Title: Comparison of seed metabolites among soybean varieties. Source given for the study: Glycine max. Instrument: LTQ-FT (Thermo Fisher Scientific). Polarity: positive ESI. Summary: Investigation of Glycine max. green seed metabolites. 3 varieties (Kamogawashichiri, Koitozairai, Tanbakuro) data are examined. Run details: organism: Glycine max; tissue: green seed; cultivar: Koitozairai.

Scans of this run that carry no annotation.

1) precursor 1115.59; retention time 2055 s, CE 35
423.44 (100), 514.22 (10), 581.48 (60), 599.39 (29), 607.49 (15), 656.25 (13), 787.62 (17), 789.03 (35), 968.46 (20), 969.25 (37)

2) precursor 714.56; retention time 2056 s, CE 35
516.57 (2), 534.36 (15), 573.53 (10), 574.50 (3), 696.37 (100)

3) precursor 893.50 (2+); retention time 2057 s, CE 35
405.57 (25), 423.29 (73), 567.01 (42), 581.34 (61), 584.97 (32), 724.98 (66), 742.97 (100), 752.31 (32), 761.11 (98), 827.10 (48)

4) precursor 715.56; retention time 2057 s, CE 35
534.45 (18), 535.54 (5), 552.08 (7), 573.47 (9), 574.50 (4), 575.55 (5), 696.44 (100), 697.45 (37)

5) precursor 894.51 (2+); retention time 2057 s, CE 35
423.34 (48), 566.98 (34), 581.33 (49), 584.94 (32), 617.17 (32), 725.11 (64), 743.15 (78), 752.38 (66), 761.21 (100), 827.74 (31)

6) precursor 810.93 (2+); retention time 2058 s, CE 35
666.02 (13), 680.11 (75), 681.11 (14), 722.69 (15), 736.63 (100), 737.62 (19), 788.24 (16), 793.13 (10), 1164.58 (21), 1165.72 (12)

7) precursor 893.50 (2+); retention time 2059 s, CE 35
423.41 (95), 566.98 (48), 581.35 (97), 584.94 (43), 599.09 (39), 725.15 (93), 743.15 (90), 752.25 (43), 760.94 (100), 827.04 (50)

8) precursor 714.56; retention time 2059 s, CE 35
516.55 (3), 534.38 (19), 573.52 (9), 574.50 (4), 696.39 (100)

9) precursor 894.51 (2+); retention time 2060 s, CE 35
423.39 (57), 567.11 (33), 581.38 (49), 617.12 (29), 725.19 (59), 743.23 (88), 752.23 (31), 761.10 (100), 761.89 (35), 827.30 (48)

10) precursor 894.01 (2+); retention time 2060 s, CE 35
423.33 (62), 566.97 (37), 581.34 (51), 599.29 (33), 617.01 (35), 725.15 (78), 743.03 (75), 752.17 (32), 761.37 (100), 827.44 (38)

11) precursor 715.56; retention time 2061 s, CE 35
516.52 (2), 534.47 (16), 535.58 (4), 552.14 (3), 573.52 (9), 574.60 (4), 575.64 (4), 696.45 (100), 697.52 (35)

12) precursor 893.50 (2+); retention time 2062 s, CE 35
423.46 (86), 566.89 (28), 581.43 (79), 599.15 (50), 673.33 (26), 725.06 (82), 742.99 (100), 752.20 (29), 761.03 (83), 827.10 (34)

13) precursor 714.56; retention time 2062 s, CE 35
516.53 (2), 534.46 (16), 552.28 (2), 573.49 (10), 574.57 (3), 696.41 (100)

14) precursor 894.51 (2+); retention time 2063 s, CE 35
423.45 (66), 566.96 (44), 581.34 (61), 599.24 (38), 725.14 (93), 743.25 (83), 752.20 (41), 760.63 (39), 761.27 (100), 827.39 (47)

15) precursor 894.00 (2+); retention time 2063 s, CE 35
423.27 (90), 567.13 (58), 581.42 (87), 599.12 (41), 617.26 (42), 725.10 (83), 743.00 (100), 752.34 (59), 760.62 (44), 761.27 (77)

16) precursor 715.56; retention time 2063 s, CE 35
534.39 (15), 535.49 (4), 552.05 (4), 573.52 (10), 574.56 (4), 575.63 (3), 696.40 (100), 697.54 (32)

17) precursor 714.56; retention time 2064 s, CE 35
516.59 (3), 534.41 (16), 552.14 (3), 573.52 (11), 574.56 (3), 696.35 (100)

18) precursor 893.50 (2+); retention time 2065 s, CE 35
423.39 (78), 566.79 (31), 581.41 (70), 599.26 (34), 617.02 (25), 664.55 (27), 725.18 (67), 743.02 (100), 752.24 (33), 761.08 (79)

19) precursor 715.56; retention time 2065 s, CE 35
534.44 (15), 535.49 (5), 552.15 (4), 573.46 (9), 574.49 (3), 575.55 (4), 696.43 (100), 697.45 (34)

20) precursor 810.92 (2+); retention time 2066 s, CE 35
666.10 (26), 679.86 (41), 680.56 (37), 722.61 (15), 736.65 (100), 737.61 (29), 788.10 (19), 1065.61 (13), 1164.54 (20), 1165.58 (14)

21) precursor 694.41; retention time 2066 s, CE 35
243.19 (8), 261.30 (20), 335.34 (15), 353.29 (100), 461.39 (2), 497.35 (20), 514.23 (6), 514.93 (24), 597.66 (5), 659.26 (8)

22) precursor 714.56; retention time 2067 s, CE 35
516.59 (2), 534.47 (16), 552.15 (2), 573.48 (10), 574.54 (3), 696.39 (100)

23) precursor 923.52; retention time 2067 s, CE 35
405.35 (21), 423.33 (100), 441.16 (4), 549.08 (6), 566.97 (39), 581.40 (73), 585.15 (4), 599.41 (16), 725.17 (53), 743.25 (10)

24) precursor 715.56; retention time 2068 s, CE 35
534.45 (15), 535.49 (4), 552.12 (3), 573.44 (9), 574.51 (4), 575.65 (4), 696.45 (100), 697.52 (29)

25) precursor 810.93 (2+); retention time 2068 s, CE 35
680.16 (91), 681.12 (19), 722.68 (23), 736.46 (100), 737.13 (81), 787.99 (17), 1065.54 (16), 1164.69 (31), 1165.68 (18), 1221.63 (15)

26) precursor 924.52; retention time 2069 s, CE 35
405.39 (26), 423.37 (100), 424.36 (25), 567.09 (38), 568.19 (17), 581.37 (68), 582.44 (26), 599.32 (20), 725.13 (76), 726.22 (21)

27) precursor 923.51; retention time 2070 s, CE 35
365.43 (9), 405.45 (26), 423.38 (100), 549.23 (7), 567.02 (54), 580.95 (12), 581.55 (75), 599.38 (24), 725.14 (79), 743.02 (16)

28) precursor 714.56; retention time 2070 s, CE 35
516.57 (3), 534.49 (17), 573.53 (10), 574.66 (4), 696.38 (100)

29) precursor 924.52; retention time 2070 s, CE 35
405.39 (24), 423.37 (100), 424.41 (26), 567.03 (55), 581.40 (80), 582.42 (22), 599.34 (24), 725.20 (72), 726.20 (21), 743.09 (16)

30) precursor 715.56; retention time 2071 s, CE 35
534.48 (16), 535.41 (5), 552.15 (4), 573.51 (9), 574.59 (4), 575.67 (3), 696.42 (100), 697.42 (28)

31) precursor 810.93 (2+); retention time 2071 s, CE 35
666.11 (20), 680.18 (67), 722.51 (13), 723.16 (10), 736.63 (100), 737.47 (18), 788.20 (13), 1065.65 (9), 1164.67 (22), 1165.60 (14)

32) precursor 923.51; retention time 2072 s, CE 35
365.37 (7), 405.42 (25), 423.47 (100), 441.38 (8), 549.10 (6), 567.17 (38), 581.35 (70), 599.29 (19), 725.14 (56), 743.06 (14)

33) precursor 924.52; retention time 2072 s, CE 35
405.40 (25), 423.34 (100), 424.40 (23), 566.97 (45), 581.41 (72), 582.48 (21), 599.35 (27), 725.20 (62), 726.30 (21), 743.26 (14)

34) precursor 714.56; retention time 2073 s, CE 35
534.45 (18), 552.12 (3), 573.51 (9), 574.58 (3), 696.43 (100)

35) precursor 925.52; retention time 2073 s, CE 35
405.38 (22), 423.38 (100), 424.37 (37), 567.02 (56), 581.36 (68), 582.44 (30), 599.46 (21), 725.14 (77), 726.22 (27), 743.07 (19)

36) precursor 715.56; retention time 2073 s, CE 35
534.41 (17), 535.51 (4), 552.19 (4), 573.49 (10), 574.55 (4), 575.62 (4), 696.40 (100), 697.52 (33)

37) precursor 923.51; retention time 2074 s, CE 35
405.44 (24), 423.36 (100), 441.36 (7), 549.28 (6), 566.52 (6), 567.16 (40), 581.40 (71), 599.47 (20), 725.24 (56), 743.16 (12)

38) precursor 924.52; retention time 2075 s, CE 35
405.38 (25), 423.36 (100), 424.44 (29), 566.96 (55), 581.33 (78), 582.37 (23), 599.27 (23), 725.14 (67), 726.14 (31), 743.11 (13)

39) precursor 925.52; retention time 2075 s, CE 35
405.37 (19), 423.37 (100), 424.43 (29), 567.13 (45), 581.31 (66), 582.37 (29), 599.23 (19), 725.14 (63), 726.16 (23), 743.06 (21)

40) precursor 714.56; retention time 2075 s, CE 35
516.52 (3), 534.39 (16), 552.17 (3), 573.48 (9), 574.54 (3), 696.42 (100)

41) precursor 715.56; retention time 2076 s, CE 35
534.44 (15), 535.45 (5), 552.11 (4), 573.49 (8), 574.52 (3), 575.61 (4), 696.45 (100), 697.42 (33)

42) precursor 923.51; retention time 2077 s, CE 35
365.27 (6), 405.51 (24), 423.39 (100), 549.18 (7), 566.44 (6), 567.10 (43), 581.44 (74), 599.35 (22), 725.17 (68), 743.18 (17)

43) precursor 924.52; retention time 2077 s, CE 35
405.37 (24), 423.37 (100), 424.43 (30), 567.01 (51), 581.42 (81), 582.39 (27), 599.33 (19), 725.16 (73), 726.31 (24), 743.06 (14)

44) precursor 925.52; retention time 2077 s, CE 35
405.40 (25), 423.32 (100), 424.36 (31), 567.03 (47), 568.06 (18), 581.40 (74), 582.41 (27), 725.15 (73), 726.24 (32), 743.02 (19)

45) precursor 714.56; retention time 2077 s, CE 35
516.65 (4), 534.54 (18), 573.50 (9), 574.56 (2), 696.40 (100)

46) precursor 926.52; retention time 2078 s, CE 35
423.40 (83), 424.38 (100), 567.21 (37), 568.14 (51), 581.33 (39), 582.37 (83), 725.23 (32), 726.24 (92), 727.23 (38), 744.08 (35)

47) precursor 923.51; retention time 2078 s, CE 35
365.44 (7), 405.38 (23), 423.33 (100), 549.16 (9), 566.52 (7), 567.13 (34), 581.42 (78), 599.40 (20), 725.16 (58), 743.09 (17)

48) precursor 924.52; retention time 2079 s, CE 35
405.44 (22), 423.42 (100), 424.52 (22), 567.10 (47), 581.34 (70), 582.45 (23), 599.29 (17), 725.19 (60), 726.24 (23), 743.06 (17)

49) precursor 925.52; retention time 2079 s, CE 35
405.41 (28), 423.31 (100), 424.39 (36), 566.97 (59), 568.08 (18), 581.37 (76), 582.42 (31), 725.22 (61), 726.24 (30), 743.05 (23)

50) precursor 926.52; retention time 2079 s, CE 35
423.37 (72), 424.37 (100), 567.07 (31), 568.05 (69), 581.41 (38), 582.40 (86), 583.37 (33), 725.28 (32), 726.22 (96), 727.13 (31)

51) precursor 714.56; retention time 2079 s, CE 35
534.54 (15), 573.47 (9), 574.59 (4), 696.43 (100)

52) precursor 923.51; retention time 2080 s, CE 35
405.38 (27), 423.35 (100), 441.38 (7), 567.12 (42), 581.35 (75), 599.27 (21), 724.62 (5), 725.22 (54), 742.72 (8), 743.40 (9)

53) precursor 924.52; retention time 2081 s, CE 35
405.38 (26), 423.36 (100), 424.37 (23), 566.98 (54), 581.35 (82), 582.35 (24), 599.28 (18), 725.22 (78), 726.21 (19), 742.99 (18)

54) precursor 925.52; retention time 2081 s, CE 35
405.41 (22), 423.36 (100), 424.35 (34), 567.00 (51), 568.05 (18), 581.38 (69), 582.37 (30), 599.33 (20), 725.09 (71), 726.14 (28)

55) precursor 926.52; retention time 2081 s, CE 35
423.41 (83), 424.38 (100), 566.99 (36), 568.00 (65), 581.58 (45), 582.47 (80), 600.39 (24), 725.17 (25), 726.22 (91), 727.19 (34)

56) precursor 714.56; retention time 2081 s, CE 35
516.45 (3), 534.42 (17), 552.11 (3), 573.45 (8), 574.56 (4), 696.39 (100)

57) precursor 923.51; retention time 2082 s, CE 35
365.41 (7), 405.31 (29), 423.36 (100), 549.20 (8), 567.05 (45), 581.39 (78), 585.03 (8), 599.32 (21), 725.13 (66), 743.06 (12)

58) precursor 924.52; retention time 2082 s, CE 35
405.44 (24), 423.38 (100), 424.48 (27), 567.03 (59), 581.34 (95), 582.42 (26), 599.36 (27), 725.16 (71), 726.24 (25), 743.11 (19)

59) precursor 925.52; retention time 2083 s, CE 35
405.37 (31), 423.33 (100), 424.38 (32), 567.03 (52), 568.13 (24), 581.37 (90), 582.35 (31), 599.34 (21), 725.18 (73), 726.24 (38)

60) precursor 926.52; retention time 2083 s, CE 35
406.39 (26), 423.36 (65), 424.34 (100), 567.93 (68), 581.37 (37), 582.41 (89), 725.36 (31), 726.24 (98), 727.23 (35), 744.09 (30)
